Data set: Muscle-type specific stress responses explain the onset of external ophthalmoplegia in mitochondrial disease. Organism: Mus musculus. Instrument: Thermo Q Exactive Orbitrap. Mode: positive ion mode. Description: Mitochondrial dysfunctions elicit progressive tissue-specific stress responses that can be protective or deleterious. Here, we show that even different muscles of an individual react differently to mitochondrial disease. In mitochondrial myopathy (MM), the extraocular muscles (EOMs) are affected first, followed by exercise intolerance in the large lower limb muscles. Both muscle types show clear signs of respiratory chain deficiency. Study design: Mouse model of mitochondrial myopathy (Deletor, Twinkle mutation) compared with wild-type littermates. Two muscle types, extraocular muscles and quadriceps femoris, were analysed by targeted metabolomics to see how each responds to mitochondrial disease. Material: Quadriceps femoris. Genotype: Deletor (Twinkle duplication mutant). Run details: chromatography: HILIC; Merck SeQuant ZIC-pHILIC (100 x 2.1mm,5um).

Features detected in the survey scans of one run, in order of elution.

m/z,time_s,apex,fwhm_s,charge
90.055,535,1.4e6,9,-
55.054,535,1.0e6,9,-
59.072,535,6.0e5,13,-
82.053,537,1.9e6,21,-
102.091,537,1.4e6,14,-
87.044,537,8.6e5,8,-
161.892,538,1.0e6,15,-
450.721,539,1.5e6,13,-
308.772,539,1.5e6,24,-
390.718,539,1.2e6,13,-
412.765,539,8.8e5,24,-
254.803,539,7.7e5,22,-
348.134,539,6.6e5,9,-
614.675,539,6.3e5,12,-
147.115,539,4.6e5,9,-
252.806,540,2.6e6,23,-
350.764,540,2.5e6,23,-
279.145,540,2.1e6,15,1
352.762,540,1.6e6,21,-
452.718,540,1.1e6,12,-
148.043,540,6.6e5,6,-
488.676,540,2.7e5,6,-
612.677,541,6.1e5,9,-
291.192,541,5.7e5,7,-
225.132,541,3.8e5,20,-
131.163,541,3.5e5,8,-
162.076,541,2.5e5,6,-
306.774,542,2.4e6,26,-
388.720,542,1.4e6,23,-
251.020,542,7.1e5,7,-
171.149,542,5.9e5,19,-
240.108,542,5.6e5,7,-
282.903,542,5.5e5,6,-
212.852,542,5.3e5,17,-
386.741,542,4.8e5,15,-
414.762,542,4.3e5,20,-
243.981,542,3.6e5,5,-
486.697,542,3.3e5,16,-
320.878,542,2.9e5,6,-
69.045,542,2.6e5,17,-
170.860,544,2.1e6,20,-
213.064,544,2.0e6,8,-
324.741,544,1.8e6,19,-
426.695,544,9.0e5,17,-
144.102,544,8.8e5,8,-
312.808,544,8.7e5,23,-
424.697,544,7.8e5,21,-
239.139,544,5.3e5,22,-
428.692,544,5.2e5,17,-
70.065,544,4.6e5,9,-
588.652,544,4.2e5,15,-
318.880,544,4.0e5,7,-
172.858,544,3.7e5,16,-
202.180,544,3.7e5,22,-
586.654,544,3.6e5,16,-
524.653,544,2.7e5,15,-
112.076,544,1.7e5,7,-
326.738,545,1.8e6,19,-
246.790,545,1.1e6,17,-
247.058,545,9.1e5,8,-
322.970,545,5.4e5,8,-
285.014,545,5.3e5,8,-
488.695,545,3.9e5,19,-
204.227,545,1.6e5,6,-
344.091,545,1.6e5,6,-
324.953,545,1.6e5,5,-
169.036,545,1.6e5,7,-
84.911,545,1.6e5,13,-
146.081,545,1.4e5,7,-
382.704,546,7.7e5,19,-
222.113,546,6.2e5,22,-
276.048,546,5.3e5,14,-
500.627,546,3.5e5,13,-
341.146,546,2.8e5,8,-
387.125,546,1.9e5,9,-
434.650,546,1.9e5,8,-
636.559,546,1.6e5,11,-
323.984,546,1.4e5,9,-
198.186,546,1.1e5,9,-
738.513,546,1.1e5,7,-
220.082,547,2.7e5,8,-
534.606,547,1.8e5,11,-
612.533,547,1.6e5,6,-
598.585,547,1.1e5,6,-
116.891,548,1.5e6,15,-
97.040,548,3.8e5,22,-
342.683,548,2.0e5,7,-
134.081,548,1.3e5,7,-
334.694,549,1.9e6,9,-
400.671,549,1.3e6,15,-
410.623,549,9.5e5,8,-
412.621,549,8.9e5,8,-
394.655,549,6.0e5,12,-
390.660,549,5.3e5,11,-
486.554,549,5.0e5,8,-
362.715,549,4.2e5,12,-
266.753,549,4.0e5,9,-
488.551,549,3.6e5,8,-
474.603,549,3.3e5,12,-
460.673,549,3.2e5,12,-
536.604,549,2.7e5,14,-
510.580,549,2.7e5,9,-
476.601,549,2.6e5,11,-
466.590,549,2.5e5,8,-
482.559,549,2.5e5,7,-
248.788,549,2.3e5,11,-
538.601,549,2.3e5,11,-
148.097,549,2.3e5,13,-
438.645,549,2.3e5,11,-
423.085,549,1.8e5,11,-
241.829,549,1.8e5,7,-
239.832,549,1.5e5,6,-
231.100,549,1.3e5,12,-
192.821,549,1.1e5,8,-
220.900,549,1.1e5,6,-
416.615,549,1.1e5,8,-
610.536,549,1.1e5,7,-
224.128,551,2.6e6,28,-
338.688,551,2.0e6,11,-
318.725,551,1.9e6,13,-
264.756,551,1.7e6,12,-
316.728,551,1.6e6,13,-
320.722,551,1.0e6,13,-
190.823,551,9.6e5,13,-
398.673,551,8.8e5,14,-
340.686,551,7.5e5,11,-
402.668,551,7.3e5,13,-
282.156,551,7.0e5,11,1
392.657,551,7.0e5,13,-
286.785,551,6.6e5,15,-
288.782,551,5.4e5,16,-
408.626,551,5.0e5,8,-
484.556,551,4.9e5,8,-
562.628,551,4.4e5,12,-
388.738,551,4.4e5,14,-
414.618,551,4.3e5,8,-
360.717,551,3.5e5,12,-
462.671,551,3.5e5,13,-
132.077,551,3.3e5,20,-
436.647,551,2.9e5,14,-
141.999,551,2.8e5,8,-
404.666,551,2.5e5,12,-
560.486,551,2.5e5,6,-
562.483,551,2.4e5,6,-
490.548,551,2.1e5,8,-
462.653,551,2.1e5,14,-
396.652,551,2.1e5,11,-
112.900,551,2.1e5,6,-
468.587,551,2.1e5,9,-
558.488,551,1.9e5,7,-
502.625,551,1.8e5,11,-
456.637,551,1.7e5,11,-
112.892,551,1.6e5,6,-
190.119,551,1.5e5,8,-
461.041,551,1.5e5,9,-
662.583,551,1.3e5,8,-
218.902,551,1.3e5,6,-
550.533,551,1.3e5,7,-
292.212,551,1.3e5,8,-
234.134,551,1.2e5,13,-
192.123,551,1.1e5,12,-
454.639,551,1.1e5,6,-
171.113,552,2.6e6,23,1
328.736,552,7.1e5,17,-
380.707,552,7.0e5,16,-
225.117,552,3.2e5,11,-
156.102,552,2.8e5,9,-
217.911,552,2.6e5,11,-
136.062,552,2.5e5,11,-
464.668,552,2.1e5,13,-
564.625,552,2.0e5,12,-
139.123,552,1.9e5,15,-
390.736,552,1.7e5,9,-
238.092,552,1.7e5,7,-
130.086,552,1.7e5,14,-
330.733,552,1.5e5,11,-
574.559,552,1.5e5,8,-
458.634,552,1.4e5,9,-
151.097,552,1.1e5,14,-
386.240,553,1.8e5,8,-
430.690,553,1.2e5,8,-
314.806,554,6.1e5,22,-
812.589,554,1.2e5,6,-
327.008,554,1.1e5,11,-
688.607,554,1.1e5,12,-
512.721,555,5.8e5,11,-
354.760,555,3.2e5,16,-
310.770,555,3.1e5,16,-
243.981,555,2.9e5,6,-
444.686,555,2.3e5,5,-
176.813,555,2.3e5,8,-
616.674,555,2.1e5,3,-
156.042,555,1.7e5,7,-
259.093,555,1.6e5,7,-
490.674,555,1.4e5,12,-
156.587,555,1.2e5,9,-
162.900,555,1.1e5,9,-
446.684,555,1.1e5,12,-
167.049,556,1.8e6,9,-
176.868,556,9.6e5,9,-
